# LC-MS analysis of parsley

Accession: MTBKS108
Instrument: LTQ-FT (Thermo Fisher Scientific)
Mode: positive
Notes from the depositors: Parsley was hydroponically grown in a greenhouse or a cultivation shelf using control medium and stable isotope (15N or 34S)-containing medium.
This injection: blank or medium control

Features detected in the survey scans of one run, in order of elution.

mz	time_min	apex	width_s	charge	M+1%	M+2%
271.188	103.16	1.4e4	33	-	-	-
1047.829	103.16	1.2e4	39	-	-	-
253.086	103.16	1.2e4	21	-	-	-
506.296	103.16	1.0e4	27	-	-	-
596.364	103.16	9.5e3	21	-	-	-
846.653	103.16	9.2e3	56	-	-	-
924.274	103.16	7.5e3	19	-	-	-
694.635	103.20	1.2e4	64	-	-	-
747.866	103.20	1.1e4	13	-	-	-
612.484	103.20	9.6e3	23	-	-	-
520.590	103.20	6.9e3	13	-	-	-
460.740	103.23	1.6e4	15	-	-	-
603.445	103.23	1.3e4	34	-	-	-
584.308	103.23	1.3e4	33	-	-	-
789.616	103.23	7.0e3	11	-	-	-
802.625	103.23	6.7e3	25	-	-	-
819.622	103.23	6.6e3	23	-	-	-
545.403	103.27	2.0e4	31	-	-	-
552.865	103.27	1.9e4	6	-	-	-
700.558	103.27	1.7e4	35	-	-	-
496.363	103.27	1.4e4	17	-	-	-
448.540	103.27	1.2e4	146	-	-	-
596.510	103.27	1.1e4	60	-	-	-
519.962	103.30	1.2e4	37	-	-	-
283.175	103.30	1.0e4	18	-	-	-
570.292	103.30	9.6e3	18	-	-	-
1164.918	103.30	9.4e3	33	-	-	-
619.425	103.30	9.0e3	15	-	-	-
955.852	103.30	7.9e3	16	-	-	-
701.553	103.34	1.4e4	16	-	-	-
1122.537	103.34	1.2e4	14	-	-	-
569.482	103.34	9.2e3	21	-	-	-
730.490	103.34	7.7e3	10	-	-	-
705.513	103.34	7.6e3	12	-	-	-
449.942	103.37	1.1e4	33	-	-	-
817.637	103.37	9.1e3	35	-	-	-
506.333	103.37	7.2e3	23	-	-	-
457.293	103.37	6.9e3	22	-	-	-
584.489	103.37	6.8e3	45	-	-	-
657.567	103.37	6.8e3	21	-	-	-
640.515	103.37	6.1e3	19	-	-	-
669.604	103.41	1.9e4	31	-	-	-
271.188	103.41	1.5e4	31	-	-	-
556.277	103.41	1.4e4	37	-	-	-
694.635	103.41	1.3e4	14	-	-	-
644.509	103.41	1.2e4	54	-	-	-
450.787	103.41	9.8e3	18	-	-	-
1288.089	103.41	7.0e3	16	-	-	-
672.542	103.41	6.2e3	37	-	-	-
466.410	103.44	1.6e4	12	-	-	-
655.552	103.44	1.1e4	14	1	68	-
239.149	103.44	7.2e3	8	-	-	-
314.342	103.44	7.1e3	18	-	-	-
614.376	103.47	1.2e4	10	-	-	-
327.610	103.47	9.8e3	43	-	-	-
594.349	103.47	7.8e3	16	-	-	-
520.312	103.47	6.8e3	18	-	-	-
749.424	103.50	1.4e4	26	-	-	-
1105.872	103.50	1.2e4	39	-	-	-
892.657	103.50	1.1e4	20	-	-	-
327.615	103.50	1.0e4	14	-	-	-
702.544	103.50	1.0e4	20	-	-	-
671.549	103.50	8.9e3	24	-	-	-
520.839	103.50	8.3e3	10	-	-	-
701.575	103.50	8.2e3	24	-	-	-
618.386	103.50	7.6e3	37	-	-	-
487.361	103.50	7.2e3	8	-	-	-
850.787	103.50	6.3e3	10	-	-	-
701.554	103.54	1.9e4	29	-	-	-
963.534	103.54	1.3e4	151	-	-	-
656.508	103.54	1.0e4	12	-	-	-
890.679	103.54	9.4e3	24	-	-	-
610.526	103.54	8.4e3	70	-	-	-
587.448	103.54	6.9e3	16	-	-	-
425.307	103.57	2.0e4	22	-	-	-
480.369	103.57	1.6e4	20	-	-	-
777.231	103.57	1.2e4	23	-	-	-
1348.915	103.57	1.2e4	22	-	-	-
646.452	103.57	6.6e3	12	-	-	-
670.524	103.57	6.5e3	12	-	-	-
253.086	103.60	1.2e4	31	-	-	-
527.074	103.60	1.1e4	39	-	-	-
492.551	103.60	1.0e4	41	-	-	-
422.299	103.60	8.7e3	12	-	-	-
356.316	103.64	2.0e4	41	-	-	-
849.634	103.64	1.2e4	16	-	-	-
520.966	103.64	1.1e4	50	-	-	-
677.481	103.64	1.1e4	31	-	-	-
408.368	103.64	9.9e3	31	-	-	-
557.439	103.64	7.4e3	25	-	-	-
614.499	103.64	7.3e3	35	-	-	-
720.560	103.64	6.2e3	15	-	-	-
413.324	103.67	1.9e4	16	-	-	-
452.395	103.67	1.8e4	13	-	-	-
548.613	103.67	1.3e4	47	-	-	-
422.384	103.67	1.0e4	65	-	-	-
330.336	103.67	9.6e3	35	-	-	-
617.461	103.67	9.6e3	33	-	-	-
566.316	103.67	6.6e3	16	-	-	-
714.573	103.71	1.1e4	33	-	-	-
819.623	103.71	8.7e3	19	-	-	-
809.555	103.71	8.6e3	23	-	-	-
436.254	103.71	8.0e3	35	-	-	-
536.306	103.71	7.2e3	19	-	-	-
684.578	103.71	7.2e3	21	-	-	-
759.596	103.74	1.5e4	90	-	-	-
747.866	103.74	1.2e4	63	-	-	-
580.515	103.74	1.1e4	19	-	-	-
522.328	103.74	1.0e4	27	-	-	-
837.215	103.74	9.7e3	25	-	-	-
127.336	103.74	9.2e3	61	-	-	-
420.259	103.74	8.8e3	31	-	-	-
520.349	103.74	8.7e3	25	-	-	-
714.552	103.74	7.6e3	12	-	-	-
1090.656	103.74	7.3e3	19	-	-	-
1163.912	103.78	1.3e4	25	-	-	-
796.455	103.78	1.3e4	43	-	-	-
450.787	103.78	1.2e4	35	-	-	-
658.526	103.78	1.1e4	39	-	-	-
568.333	103.78	7.4e3	18	-	-	-
819.531	103.85	1.6e4	31	-	-	-
680.481	103.85	9.2e3	81	-	-	-
794.757	103.85	9.1e3	18	-	-	-
1106.872	103.85	8.7e3	40	-	-	-
573.434	103.85	7.2e3	21	-	-	-
667.587	103.85	5.9e3	14	-	-	-
804.606	103.88	1.7e4	38	-	-	-
425.293	103.88	1.3e4	37	-	-	-
570.472	103.88	5.7e3	19	-	-	-
378.298	103.92	1.5e4	31	-	-	-
1122.507	103.92	1.2e4	34	-	-	-
458.354	103.92	9.2e3	18	-	-	-
538.323	103.92	8.2e3	14	-	-	-
542.317	103.92	5.8e3	8	-	-	-
760.580	103.95	2.0e4	18	-	-	-
460.730	103.95	1.7e4	29	-	-	-
368.584	103.95	1.3e4	36	-	-	-
830.658	103.95	9.9e3	18	-	-	-
612.520	103.95	9.1e3	25	-	-	-
1275.045	103.95	8.8e3	16	-	-	-
614.389	103.95	8.1e3	23	-	-	-
931.744	103.95	8.1e3	29	-	-	-
352.321	103.95	6.3e3	19	-	-	-
476.285	103.95	6.2e3	16	-	-	-
267.268	103.95	5.7e3	19	-	-	-
460.752	103.98	1.8e4	47	-	-	-
790.496	103.98	1.7e4	45	-	-	-
425.309	103.98	1.7e4	35	-	-	-
545.403	103.98	1.6e4	29	-	-	-
271.188	103.98	1.5e4	31	-	-	-
765.535	103.98	1.5e4	20	-	-	-
527.073	103.98	1.2e4	70	-	-	-
327.621	103.98	1.1e4	18	-	-	-
1158.956	103.98	1.0e4	62	-	-	-
1095.612	103.98	9.7e3	35	-	-	-
520.312	103.98	8.0e3	31	-	-	-
482.296	103.98	7.8e3	41	-	-	-
327.625	103.98	6.0e3	14	-	-	-
1048.828	104.02	8.3e3	26	-	-	-
954.892	104.02	8.3e3	14	-	-	-
816.642	104.02	8.3e3	14	-	-	-
788.611	104.05	1.6e4	59	-	-	-
609.534	104.05	9.6e3	50	-	-	-
368.602	104.09	2.0e4	45	-	-	-
552.914	104.09	1.4e4	24	-	-	-
646.454	104.09	1.1e4	29	-	-	-
754.639	104.09	8.2e3	30	-	-	-
820.778	104.09	5.9e3	10	-	-	-
716.553	104.12	2.0e4	30	-	-	-
721.508	104.12	1.7e4	17	-	-	-
552.858	104.12	9.4e3	14	-	-	-
672.541	104.12	7.5e3	26	-	-	-
804.512	104.16	1.5e4	75	1	64	-
989.786	104.16	1.2e4	99	-	-	-
691.497	104.16	1.2e4	53	-	-	-
844.086	104.16	1.2e4	39	-	-	-
626.520	104.16	1.2e4	38	-	-	-
327.616	104.16	1.1e4	31	-	-	-
793.567	104.16	1.1e4	12	-	-	-
638.557	104.16	1.1e4	32	-	-	-
517.470	104.16	1.0e4	10	-	-	-
822.792	104.16	1.0e4	32	-	-	-
758.602	104.16	9.8e3	23	-	-	-
742.606	104.16	6.9e3	26	-	-	-
614.500	104.16	6.4e3	40	-	-	-
271.188	104.19	1.8e4	22	-	-	-
458.353	104.19	1.1e4	24	-	-	-
600.484	104.19	8.4e3	28	-	-	-
580.515	104.19	8.2e3	26	-	-	-
464.285	104.19	7.9e3	50	-	-	-
249.206	104.19	6.5e3	10	-	-	-
517.594	104.22	1.3e4	81	-	-	-
478.353	104.22	7.6e3	30	-	-	-
584.488	104.22	7.4e3	50	-	-	-
672.526	104.26	1.8e4	24	-	-	-
614.298	104.26	1.8e4	6	-	-	-
570.291	104.26	1.2e4	42	-	-	-
1217.002	104.26	1.1e4	37	-	-	-
1279.996	104.26	1.0e4	22	-	-	-
809.560	104.26	9.8e3	13	-	-	-
653.535	104.26	8.0e3	15	-	-	-
656.510	104.26	6.9e3	46	-	-	-
644.545	104.26	5.9e3	16	-	-	-
850.253	104.29	1.6e4	60	-	-	-
694.497	104.29	1.4e4	7	-	-	-
449.942	104.29	1.1e4	66	-	-	-
644.518	104.29	8.2e3	28	-	-	-
516.851	104.29	8.2e3	28	-	-	-
694.635	104.29	7.9e3	36	-	-	-
253.086	104.32	1.6e4	28	-	-	-
677.482	104.32	1.5e4	17	-	-	-
720.724	104.32	1.1e4	32	-	-	-
700.538	104.32	7.6e3	26	-	-	-
765.535	104.35	5.5e3	9	-	-	-
564.882	104.38	1.6e4	101	-	-	-
603.444	104.38	1.3e4	85	-	-	-
749.536	104.38	9.8e3	16	-	-	-
701.554	104.41	1.7e4	38	1	66	-
661.486	104.41	1.3e4	44	-	-	-
617.460	104.41	1.1e4	62	-	-	-
408.368	104.41	8.5e3	20	-	-	-
640.535	104.41	7.3e3	56	-	-	-
700.574	104.41	7.0e3	12	-	-	-
297.290	104.45	2.0e4	12	-	-	-
628.500	104.45	1.8e4	22	-	-	-
564.277	104.45	1.1e4	68	-	-	-
749.424	104.45	1.1e4	40	-	-	-
851.251	104.45	1.0e4	52	-	-	-
954.890	104.45	9.8e3	24	-	-	-
327.616	104.45	9.0e3	12	-	-	-
805.606	104.45	6.6e3	18	-	-	-
633.455	104.48	1.9e4	22	-	-	-
519.962	104.48	1.2e4	38	-	-	-
1269.161	104.48	9.7e3	10	-	-	-
327.596	104.48	9.0e3	28	-	-	-
631.476	104.48	8.7e3	36	-	-	-
958.403	104.48	7.9e3	16	-	-	-
656.547	104.48	7.4e3	42	-	-	-
675.502	104.52	9.0e3	30	-	-	-
777.234	104.52	8.6e3	56	-	-	-
338.341	104.52	8.2e3	21	-	-	-
515.392	104.52	7.7e3	24	-	-	-
271.188	104.55	1.6e4	32	-	-	-
520.582	104.55	1.6e4	189	-	-	-
628.499	104.55	1.4e4	16	-	-	-
700.558	104.55	1.3e4	38	-	-	-
522.226	104.55	1.2e4	99	-	-	-
759.597	104.55	1.1e4	14	-	-	-
253.086	104.55	1.0e4	26	-	-	-
587.549	104.55	1.0e4	81	-	-	-
510.291	104.55	9.1e3	39	-	-	-
700.535	104.55	8.1e3	16	-	-	-
612.519	104.55	5.6e3	28	-	-	-
584.474	104.59	1.6e4	34	-	-	-
647.471	104.59	1.3e4	44	-	-	-
639.558	104.59	1.0e4	18	-	-	-
626.536	104.59	7.1e3	34	-	-	-
598.489	104.62	1.2e4	30	-	-	-
558.583	104.62	1.0e4	22	-	-	-
449.380	104.62	9.7e3	48	-	-	-
494.296	104.62	8.8e3	26	-	-	-
837.594	104.62	6.5e3	18	-	-	-
710.492	104.62	6.5e3	24	-	-	-
589.429	104.65	1.5e4	40	-	-	-
832.541	104.65	1.1e4	19	-	-	-
554.463	104.65	1.0e4	46	-	-	-
1042.872	104.65	9.1e3	30	-	-	-
562.592	104.65	8.9e3	30	-	-	-
612.485	104.65	7.2e3	22	-	-	-
249.206	104.65	7.1e3	19	-	-	-
459.266	104.69	1.5e4	8	-	-	-
504.324	104.69	1.3e4	16	-	-	-
540.447	104.69	1.3e4	24	-	-	-
686.557	104.69	7.8e3	35	-	-	-
327.606	104.69	7.7e3	28	-	-	-
520.590	104.69	7.4e3	28	-	-	-
532.349	104.69	6.4e3	12	-	-	-
552.865	104.72	2.0e4	18	-	-	-
1221.957	104.72	1.5e4	20	-	-	-
314.342	104.72	7.5e3	26	-	-	-
356.352	104.72	6.3e3	12	-	-	-
425.294	104.76	2.0e4	18	-	-	-
844.087	104.76	1.4e4	37	-	-	-
684.563	104.76	1.1e4	18	-	-	-
837.211	104.76	1.0e4	22	-	-	-
573.434	104.76	9.7e3	50	-	-	-
688.573	104.76	9.3e3	18	-	-	-
520.312	104.76	6.5e3	30	-	-	-
478.353	104.76	6.4e3	14	-	-	-
506.297	104.76	6.2e3	18	-	-	-
559.417	104.79	1.4e4	14	-	-	-
518.566	104.79	1.3e4	77	-	-	-
596.363	104.79	1.1e4	12	-	-	-
1047.829	104.79	1.0e4	48	-	-	-
1275.042	104.79	9.8e3	28	-	-	-
642.531	104.79	9.0e3	32	-	-	-
691.497	104.79	8.6e3	12	-	-	-
450.320	104.79	8.6e3	14	-	-	-
701.575	104.79	6.8e3	14	-	-	-
875.682	104.79	6.5e3	16	-	-	-
640.514	104.79	5.3e3	22	-	-	-
425.311	104.82	1.3e4	10	-	-	-
566.570	104.82	1.3e4	14	-	-	-
809.466	104.82	1.2e4	38	1	70	-
451.070	104.82	1.1e4	58	-	-	-
220.333	104.82	8.5e3	26	-	-	-
564.338	104.82	7.3e3	18	-	-	-
644.544	104.82	6.8e3	22	-	-	-
628.478	104.82	5.9e3	34	-	-	-
492.550	104.85	1.3e4	10	-	-	-
663.454	104.85	1.2e4	42	-	-	-
448.260	104.85	1.2e4	30	-	-	-
852.250	104.85	8.6e3	9	-	-	-
670.547	104.85	8.4e3	34	-	-	-
616.478	104.85	8.3e3	16	-	-	-
790.587	104.85	8.1e3	22	-	-	-
832.543	104.85	8.1e3	12	-	-	-
538.322	104.85	6.8e3	24	-	-	-
1269.164	104.85	6.7e3	14	-	-	-
634.380	104.85	5.5e3	8	-	-	-
776.233	104.88	1.5e4	44	-	-	-
271.188	104.88	1.4e4	14	-	-	-
668.599	104.88	1.3e4	37	-	-	-
600.486	104.88	7.4e3	8	-	-	-
818.528	104.88	6.2e3	12	-	-	-
654.553	104.88	5.4e3	10	-	-	-
480.425	104.88	5.4e3	8	-	-	-
527.429	104.92	1.8e4	34	-	-	-
253.086	104.92	9.1e3	16	-	-	-
716.554	104.92	7.4e3	14	-	-	-
330.337	104.92	7.3e3	14	-	-	-
995.557	104.95	1.5e4	16	-	-	-
327.612	104.95	1.0e4	12	-	-	-
747.865	104.98	1.0e4	6	-	-	-
502.622	105.13	1.5e4	15	-	-	-
394.920	105.13	1.1e4	6	-	-	-
336.308	105.13	9.2e3	11	-	-	-
460.739	105.13	8.5e3	13	-	-	-
368.593	105.13	8.0e3	15	-	-	-
230.988	105.16	1.1e4	6	-	-	-
263.980	105.16	6.6e3	10	-	-	-
691.120	105.20	1.2e4	15	-	-	-
502.634	105.20	7.6e3	10	-	-	-
425.310	105.20	5.2e3	8	-	-	-
189.962	105.27	5.7e3	17	-	-	-
614.322	105.30	1.2e4	16	-	-	-
789.812	105.42	6.1e3	18	-	-	-
502.611	105.46	6.2e3	11	-	-	-
614.330	105.89	1.1e4	20	-	-	-
552.899	105.89	9.0e3	15	-	-	-
691.119	105.89	8.5e3	25	-	-	-
502.638	105.89	6.0e3	15	-	-	-
355.070	106.45	6.1e3	11	-	-	-
429.089	106.45	5.8e3	14	-	-	-
